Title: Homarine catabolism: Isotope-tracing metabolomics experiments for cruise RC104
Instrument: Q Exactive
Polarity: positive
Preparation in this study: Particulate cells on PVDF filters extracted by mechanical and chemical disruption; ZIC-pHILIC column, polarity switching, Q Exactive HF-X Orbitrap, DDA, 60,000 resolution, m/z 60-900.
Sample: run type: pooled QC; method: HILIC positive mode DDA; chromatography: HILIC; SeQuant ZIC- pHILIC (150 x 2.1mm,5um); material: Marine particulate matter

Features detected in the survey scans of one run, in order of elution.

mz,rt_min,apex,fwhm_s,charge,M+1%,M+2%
256.0788,8.78,1.0e4,20,-,-,-
243.2065,8.78,9.0e3,15,-,-,-
145.0970,8.78,8.5e3,11,-,-,-
343.2951,8.81,1.8e4,19,-,-,-
242.2224,8.81,1.2e4,54,-,-,-
206.1386,8.81,1.2e4,22,-,-,-
228.0798,8.81,9.8e3,9,-,-,-
163.1094,8.81,8.3e3,11,-,-,-
101.0794,8.81,8.1e3,39,-,-,-
226.9461,8.83,2.0e4,23,-,-,-
95.0495,8.83,1.9e4,5,-,-,-
180.1113,8.83,1.7e4,24,-,-,-
179.0538,8.83,1.4e4,43,-,-,-
213.0945,8.83,1.3e4,13,-,-,-
124.8974,8.83,1.2e4,44,-,-,-
172.1524,8.83,1.1e4,20,-,-,-
150.0266,8.83,1.0e4,35,-,-,-
139.0726,8.83,9.7e3,22,-,-,-
198.1123,8.83,9.0e3,12,-,-,-
384.3580,8.83,8.8e3,37,-,-,-
153.0536,8.84,4.6e4,21,-,-,-
215.0882,8.84,1.4e4,35,-,-,-
188.1280,8.84,1.2e4,33,-,-,-
110.0351,8.84,9.9e3,12,-,-,-
238.1494,8.84,9.7e3,14,-,-,-
183.0624,8.87,1.3e4,11,-,-,-
141.1134,8.87,1.1e4,54,-,-,-
339.8323,8.89,1.4e4,16,-,-,-
239.1590,8.89,1.4e4,13,-,-,-
115.0601,8.89,1.4e4,20,-,-,-
126.8953,8.89,1.3e4,42,-,-,-
136.0215,8.89,1.3e4,109,-,-,-
340.1226,8.89,1.1e4,13,-,-,-
93.0218,8.89,9.6e3,15,-,-,-
241.1595,8.89,7.5e3,8,-,-,-
229.9778,8.91,4.7e4,51,-,-,-
202.9663,8.91,2.8e4,49,-,-,-
246.9925,8.91,1.4e4,34,-,-,-
260.8903,8.91,8.0e3,20,-,-,-
245.9448,8.91,7.7e3,26,-,-,-
